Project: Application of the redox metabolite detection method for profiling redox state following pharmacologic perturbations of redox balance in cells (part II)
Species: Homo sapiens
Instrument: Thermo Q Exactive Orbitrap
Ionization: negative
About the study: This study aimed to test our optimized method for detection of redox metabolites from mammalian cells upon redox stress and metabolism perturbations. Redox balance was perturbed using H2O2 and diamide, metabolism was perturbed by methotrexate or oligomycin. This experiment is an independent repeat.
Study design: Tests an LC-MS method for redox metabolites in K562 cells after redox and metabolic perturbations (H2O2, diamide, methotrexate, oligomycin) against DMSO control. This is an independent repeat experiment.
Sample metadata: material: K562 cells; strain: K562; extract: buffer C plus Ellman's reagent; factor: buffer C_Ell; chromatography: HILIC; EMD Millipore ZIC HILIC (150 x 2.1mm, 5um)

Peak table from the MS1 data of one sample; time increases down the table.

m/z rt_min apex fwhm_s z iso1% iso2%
151.964 3.32 5.9e5 28 - - -
224.978 3.32 4.1e5 60 - - -
168.966 3.32 2.9e5 26 - - -
462.900 3.32 2.3e5 18 1 17 -
211.061 3.32 2.2e5 11 - - -
111.009 3.32 1.8e5 28 - - -
177.997 3.32 1.5e5 19 - - -
101.024 3.32 1.2e5 28 - - -
130.087 3.32 9.6e4 19 - - -
95.980 3.32 9.3e4 80 - - -
404.166 3.32 8.6e4 16 - - -
383.966 3.32 8.6e4 19 - - -
166.985 3.32 7.6e4 11 - - -
257.030 3.32 6.5e4 6 - - -
323.089 3.32 6.2e4 11 - - -
392.986 3.35 4.2e5 17 1 14 11
226.018 3.35 2.8e5 18 - - -
270.008 3.35 2.4e5 15 1 12 -
275.988 3.35 2.2e5 17 - - -
134.895 3.35 1.7e5 32 - - -
493.998 3.35 1.7e5 10 - - -
242.013 3.35 1.5e5 9 - - -
575.092 3.35 1.2e5 12 1 35 -
367.981 3.35 1.2e5 13 - - -
368.975 3.35 1.1e5 12 - - -
373.085 3.35 1.1e5 16 - - -
273.124 3.35 9.1e4 9 - - -
320.913 3.35 8.9e4 14 - - -
168.050 3.35 8.1e4 67 - - -
227.140 3.35 7.5e4 4 - - -
230.138 3.35 7.1e4 11 - - -
321.985 3.35 7.0e4 15 - - -
320.101 3.35 6.2e4 11 - - -
558.836 3.37 1.7e5 21 1 23 32
204.981 3.39 4.1e5 11 - - -
167.989 3.39 2.4e5 19 - - -
168.013 3.39 1.9e5 17 - - -
235.134 3.39 9.0e4 6 - - -
232.119 3.39 7.7e4 4 - - -
353.098 3.39 6.7e4 6 - - -
354.963 3.39 6.7e4 6 - - -
236.125 3.39 6.5e4 6 - - -
366.979 3.43 8.6e5 17 - - -
398.952 3.43 8.2e5 20 1 16 36
308.116 3.43 5.4e5 25 - - -
89.024 3.43 4.3e5 24 - - -
150.986 3.43 4.2e5 17 - - -
117.019 3.43 2.2e5 91 - - -
267.124 3.43 1.8e5 27 - - -
276.980 3.43 1.5e5 11 - - -
465.901 3.43 1.5e5 8 - - -
105.021 3.43 1.4e5 11 - - -
672.911 3.43 1.2e5 8 - - -
191.020 3.43 1.2e5 26 - - -
319.598 3.43 9.7e4 6 - - -
294.180 3.43 9.5e4 8 - - -
301.996 3.43 8.8e4 11 - - -
694.895 3.43 7.1e4 9 - - -
687.207 3.43 6.9e4 34 - - -
367.971 3.44 5.1e5 17 - - -
170.010 3.46 9.7e5 17 - - -
351.103 3.46 8.6e5 30 1 20 -
255.089 3.46 6.3e5 18 1 13 -
260.923 3.46 5.1e5 26 - - -
200.966 3.46 2.6e5 17 - - -
307.961 3.46 2.4e5 25 - - -
322.981 3.46 1.6e5 8 - - -
192.030 3.46 9.8e4 15 - - -
71.014 3.46 9.7e4 45 - - -
220.147 3.46 9.3e4 4 - - -
527.865 3.50 5.8e5 21 - - -
685.205 3.50 4.3e5 48 - - -
145.051 3.50 3.9e5 11 - - -
552.936 3.50 3.7e5 8 - - -
76.970 3.50 2.8e5 9 - - -
449.922 3.50 2.6e5 13 - - -
267.091 3.50 2.4e5 19 - - -
488.912 3.50 2.4e5 11 - - -
169.008 3.50 1.5e5 17 - - -
464.893 3.50 1.3e5 9 - - -
220.019 3.50 1.3e5 6 - - -
375.940 3.50 1.3e5 6 - - -
167.994 3.50 1.3e5 11 - - -
242.177 3.50 8.9e4 6 - - -
271.985 3.50 8.5e4 9 - - -
118.005 3.53 2.7e5 95 - - -
426.882 3.53 1.9e5 9 - - -
427.002 3.53 1.8e5 6 - - -
281.089 3.53 1.5e5 9 - - -
230.962 3.53 1.4e5 10 - - -
638.028 3.53 1.1e5 21 - - -
448.919 3.57 1.0e6 23 - - -
152.981 3.57 5.3e5 23 - - -
877.871 3.57 5.0e5 17 - - -
229.135 3.57 4.5e5 26 - - -
106.996 3.57 3.4e5 11 - - -
529.861 3.59 7.0e4 15 - - -
150.056 3.60 6.2e5 13 - - -
878.866 3.60 4.9e5 15 - - -
426.891 3.60 3.9e5 11 - - -
898.851 3.60 3.7e5 19 - - -
128.035 3.60 3.6e5 116 - - -
235.170 3.60 1.8e5 6 - - -
427.915 3.62 1.5e5 9 - - -
426.899 3.64 9.4e5 22 - - -
113.960 3.64 8.7e5 23 - - -
81.046 3.64 8.7e5 38 - - -
383.951 3.64 4.5e5 7 - - -
135.971 3.64 4.1e5 32 - - -
293.953 3.64 3.4e5 19 - - -
404.930 3.64 3.3e5 26 - - -
294.969 3.64 2.1e5 13 - - -
658.087 3.64 2.0e5 6 - - -
340.963 3.64 1.9e5 13 - - -
524.867 3.64 1.9e5 6 - - -
309.108 3.64 1.8e5 25 - - -
264.161 3.64 1.6e5 11 - - -
426.847 3.64 1.4e5 6 - - -
426.977 3.67 1.0e6 20 - - -
335.947 3.67 5.0e5 21 - - -
528.859 3.67 4.2e5 23 - - -
231.955 3.67 3.1e5 9 - - -
230.962 3.67 3.0e5 6 - - -
233.155 3.67 2.3e5 6 - - -
336.327 3.67 1.5e5 6 - - -
263.955 3.67 1.3e5 9 - - -
153.988 3.71 9.6e5 23 - - -
153.007 3.71 7.8e5 15 - - -
92.014 3.71 7.2e5 19 - - -
106.736 3.71 6.6e5 23 - - -
152.995 3.71 6.4e5 19 - - -
108.975 3.71 5.8e5 19 - - -
333.092 3.71 5.7e5 19 - - -
384.943 3.71 5.1e5 12 - - -
120.009 3.71 3.6e5 21 - - -
188.953 3.71 3.5e5 13 - - -
84.975 3.71 3.1e5 13 - - -
308.959 3.71 2.6e5 19 - - -
279.233 3.71 2.4e5 6 - - -
450.917 3.71 1.6e5 4 - - -
155.963 3.75 1.0e6 19 - - -
155.976 3.75 9.8e5 26 - - -
302.967 3.75 8.3e5 18 - - -
152.996 3.75 7.6e5 17 - - -
141.955 3.75 6.7e5 19 - - -
167.958 3.75 4.4e5 15 - - -
83.991 3.75 4.3e5 17 - - -
268.046 3.75 4.1e5 13 - - -
92.998 3.75 3.8e5 15 - - -
126.990 3.75 3.7e5 15 - - -
844.898 3.78 9.7e5 11 - - -
105.022 3.78 6.7e5 26 - - -
109.987 3.78 6.7e5 15 - - -
95.014 3.78 6.5e5 21 - - -
154.993 3.78 5.4e5 19 - - -
136.994 3.78 5.0e5 86 - - -
166.051 3.78 5.0e5 15 - - -
155.988 3.78 4.3e5 11 - - -
426.891 3.78 3.6e5 8 - - -
496.887 3.78 2.8e5 11 - - -
241.217 3.78 1.9e5 6 - - -
291.949 3.82 5.1e5 25 - - -
256.237 3.82 3.1e5 4 - - -
290.105 3.85 5.5e5 12 - - -
109.983 3.89 9.8e5 21 - - -
227.202 3.89 6.8e5 8 - - -
154.996 3.89 6.7e5 11 - - -
394.754 3.92 9.2e5 6 - - -
301.011 3.96 9.9e5 6 - - -
306.967 3.96 7.1e5 4 - - -
495.893 3.99 9.8e5 4 - - -
258.015 3.99 9.7e5 6 - - -
227.000 4.03 8.2e5 4 - - -
306.967 4.22 8.6e5 13 - - -
258.548 4.47 5.1e5 8 - - -
258.497 4.47 4.1e5 23 - - -
258.497 4.68 6.3e5 11 - - -
395.037 4.72 5.1e5 13 - - -
258.012 4.77 1.0e6 6 - - -
342.097 4.77 7.5e5 6 - - -
278.984 4.81 4.8e5 4 - - -
120.999 4.84 9.2e5 11 - - -
144.067 4.84 9.0e5 11 - - -
178.992 4.84 7.7e5 8 - - -
259.963 4.84 5.0e5 8 - - -
394.759 4.88 5.8e5 16 - - -
258.094 4.88 5.3e5 4 - - -
190.072 4.88 5.3e5 11 - - -
563.988 4.88 4.0e5 4 - - -
257.960 4.91 8.8e5 4 - - -
395.175 4.91 7.4e5 7 - - -
153.989 4.91 5.2e5 15 - - -
243.985 4.91 5.2e5 5 - - -
372.957 4.91 4.7e5 8 - - -
394.877 4.95 7.3e5 12 - - -
625.952 4.95 4.0e5 18 - - -
395.168 4.95 3.9e5 13 - - -
592.002 4.98 3.8e5 14 - - -
168.046 4.98 3.7e5 9 - - -
395.180 4.98 3.5e5 11 - - -
245.078 4.98 3.4e5 9 - - -
351.012 5.02 3.3e5 54 - - -
363.017 5.02 3.3e5 6 - - -
81.046 5.05 7.2e5 30 - - -
262.983 5.05 4.3e5 9 - - -
196.029 5.05 4.3e5 13 - - -
228.001 5.05 4.2e5 19 - - -
247.011 5.05 4.1e5 22 - - -
134.007 5.05 3.7e5 11 - - -
345.001 5.05 3.5e5 6 - - -
286.920 5.05 2.2e5 11 - - -
399.960 5.05 1.9e5 9 - - -
446.955 5.07 2.1e5 4 - - -
180.993 5.09 7.0e5 21 - - -
95.014 5.09 5.9e5 19 - - -
278.012 5.09 5.7e5 26 - - -
283.264 5.09 5.2e5 31 - - -
394.752 5.09 4.3e5 7 - - -
367.007 5.09 4.0e5 20 - - -
80.965 5.09 3.6e5 9 - - -
246.024 5.09 2.7e5 4 - - -
258.091 5.09 2.6e5 11 - - -
277.018 5.11 8.3e5 22 - - -
495.893 5.11 3.1e5 32 - - -
103.040 5.12 9.2e5 17 - - -
814.922 5.12 8.1e5 17 - - -
395.174 5.12 4.5e5 9 - - -
123.009 5.12 4.3e5 21 - - -
316.040 5.12 4.2e5 15 - - -
122.001 5.12 4.0e5 17 - - -
336.021 5.12 3.0e5 11 - - -
220.008 5.12 2.1e5 9 - - -
244.008 5.14 1.9e5 13 - - -
143.108 5.16 8.2e5 185 - - -
89.024 5.16 8.2e5 11 - - -
84.332 5.16 6.3e5 30 - - -
187.022 5.16 5.1e5 21 - - -
158.998 5.16 5.0e5 11 - - -
84.331 5.16 4.9e5 32 - - -
274.006 5.16 4.7e5 11 - - -
73.030 5.16 4.3e5 66 - - -
395.015 5.16 2.9e5 6 - - -
417.951 5.16 2.5e5 24 - - -
80.779 5.16 2.3e5 21 - - -
394.909 5.16 2.2e5 5 - - -
606.055 5.16 2.1e5 4 - - -
227.998 5.16 2.0e5 9 - - -
297.153 5.16 1.6e5 9 - - -
278.020 5.16 1.5e5 13 - - -
365.992 5.20 6.1e5 30 - - -
834.906 5.20 6.0e5 19 - - -
362.970 5.20 5.6e5 15 - - -
91.040 5.20 4.4e5 13 - - -
363.017 5.20 4.4e5 11 - - -
275.029 5.20 3.5e5 9 - - -
225.034 5.20 2.8e5 21 - - -
299.035 5.20 2.3e5 5 - - -
279.233 5.20 2.1e5 9 - - -
780.953 5.23 8.4e5 30 1 36 20
157.124 5.23 8.0e5 220 - - -
274.997 5.23 4.5e5 15 - - -
290.013 5.23 3.0e5 22 - - -
366.002 5.23 2.8e5 3 - - -
594.979 5.23 2.4e5 13 - - -
336.328 5.23 1.7e5 4 - - -
271.035 5.23 1.5e5 13 - - -
90.750 5.23 1.3e5 13 - - -
261.010 5.23 1.2e5 6 - - -
235.171 5.23 1.2e5 6 - - -
171.139 5.27 3.5e5 203 - - -
129.092 5.27 1.8e5 9 - - -
328.046 5.27 1.2e5 6 - - -
272.999 5.27 8.8e4 9 - - -
255.233 5.30 9.3e5 87 - - -
80.780 5.30 3.0e5 23 - - -
171.103 5.30 2.9e5 28 - - -
85.030 5.30 2.3e5 17 - - -
215.995 5.30 1.8e5 9 - - -
418.943 5.30 1.1e5 9 - - -
130.092 5.34 7.3e5 13 - - -
586.994 5.34 5.8e5 38 - - -
131.084 5.34 5.1e5 15 - - -
293.176 5.34 3.8e5 57 - - -
111.009 5.34 2.2e5 21 - - -
132.094 5.34 1.8e5 9 - - -
274.993 5.34 1.4e5 15 - - -
264.160 5.34 1.3e5 6 - - -
238.128 5.34 1.1e5 6 - - -
278.983 5.34 9.0e4 9 - - -
309.101 5.34 8.4e4 4 - - -
339.201 5.36 3.1e5 63 - - -
263.023 5.36 1.4e5 11 - - -
91.022 5.37 9.4e5 68 - - -
132.092 5.37 4.8e5 17 - - -
169.098 5.37 2.5e5 56 - - -
382.966 5.37 1.6e5 11 - - -
232.008 5.37 1.3e5 9 - - -
311.995 5.37 1.3e5 9 - - -
459.328 5.37 1.2e5 9 - - -
269.249 5.37 1.0e5 6 - - -
371.067 5.37 9.6e4 6 - - -
223.029 5.37 8.3e4 11 - - -
462.919 5.41 8.1e5 31 1 25 -
311.169 5.41 6.2e5 74 - - -
147.030 5.41 5.5e5 15 - - -
130.094 5.41 5.2e5 6 - - -
555.022 5.41 4.6e5 22 1 30 -
199.171 5.41 3.3e5 201 - - -
593.978 5.41 2.9e5 22 - - -
425.989 5.41 2.8e5 19 - - -
748.981 5.41 2.4e5 13 - - -
587.996 5.41 2.1e5 17 - - -
233.155 5.41 2.0e5 9 - - -
130.049 5.41 1.4e5 9 - - -
492.895 5.41 1.2e5 9 - - -
588.991 5.41 1.2e5 6 - - -
460.970 5.41 1.1e5 6 - - -
574.083 5.41 1.0e5 19 - - -
250.145 5.41 9.7e4 6 - - -
689.190 5.41 9.5e4 9 - - -
295.886 5.43 1.0e5 9 - - -
384.976 5.44 9.0e5 34 1 19 -
89.033 5.44 4.6e5 17 - - -
802.934 5.44 4.3e5 17 - - -
342.599 5.44 1.1e5 6 - - -
440.970 5.44 1.0e5 9 - - -
400.950 5.44 9.0e4 9 - - -
247.020 5.44 8.9e4 6 - - -
242.176 5.44 8.6e4 6 - - -
340.204 5.44 8.0e4 6 - - -
297.244 5.44 7.6e4 6 - - -
89.046 5.48 5.8e5 11 - - -
245.030 5.48 2.5e5 23 - - -
626.955 5.48 1.2e5 6 - - -
628.038 5.48 1.2e5 6 - - -
226.084 5.48 9.8e4 6 - - -
337.013 5.48 9.3e4 6 - - -
277.944 5.48 8.4e4 6 - - -
258.079 5.48 7.8e4 6 - - -
228.205 5.48 7.3e4 6 - - -
89.019 5.52 6.3e5 21 - - -
282.252 5.52 2.7e5 5 - - -
566.110 5.52 2.6e5 11 - - -
424.968 5.52 1.8e5 21 - - -
205.160 5.52 1.6e5 9 - - -
326.188 5.52 1.3e5 19 - - -
322.687 5.52 1.3e5 9 - - -
319.598 5.52 9.6e4 11 - - -
236.125 5.52 8.2e4 6 - - -
373.961 5.52 8.0e4 6 - - -
89.033 5.55 5.6e5 9 - - -
263.041 5.55 3.6e5 15 - - -
89.006 5.55 2.7e5 17 - - -
89.041 5.55 2.2e5 9 - - -
583.016 5.55 1.6e5 17 - - -
123.015 5.55 1.4e5 19 - - -
257.089 5.55 1.3e5 6 - - -
427.941 5.55 1.3e5 31 - - -
253.218 5.55 1.2e5 9 - - -
274.980 5.55 1.1e5 6 - - -
288.918 5.55 8.8e4 11 - - -
250.145 5.55 8.7e4 6 - - -
235.134 5.55 6.9e4 6 - - -
89.015 5.59 5.2e5 13 - - -
179.056 5.59 2.9e5 39 - - -
76.970 5.59 2.4e5 26 - - -
89.009 5.59 2.2e5 15 - - -
88.909 5.59 1.9e5 21 - - -
627.948 5.59 1.5e5 6 - - -
288.041 5.59 1.4e5 9 - - -
115.021 5.59 1.4e5 24 - - -
290.013 5.59 1.3e5 6 - - -
460.902 5.59 1.3e5 11 - - -
492.897 5.59 1.2e5 6 - - -
551.042 5.59 1.0e5 6 - - -
226.084 5.59 1.0e5 6 - - -
383.047 5.59 8.8e4 6 - - -
620.066 5.61 7.8e4 13 - - -
89.030 5.62 7.6e5 28 - - -
89.034 5.62 6.0e5 17 - - -
100.986 5.62 3.2e5 65 - - -
598.082 5.62 2.3e5 15 1 15 -
297.047 5.62 1.8e5 10 - - -
279.233 5.62 1.4e5 6 - - -
312.173 5.62 1.3e5 22 - - -
230.019 5.62 1.0e5 6 - - -
246.024 5.62 8.3e4 6 - - -
379.098 5.62 6.7e4 6 - - -
241.217 5.66 1.5e5 9 - - -
107.991 5.66 1.4e5 11 - - -
250.145 5.66 1.0e5 6 - - -
261.150 5.66 7.3e4 6 - - -
386.997 5.66 7.2e4 4 - - -
373.961 5.66 7.1e4 6 - - -
289.037 5.68 4.4e5 27 - - -
89.002 5.69 9.3e5 21 - - -
71.014 5.69 7.9e5 30 - - -
146.046 5.69 5.7e5 26 - - -
221.013 5.69 4.7e5 7 - - -
394.987 5.69 4.4e5 11 - - -
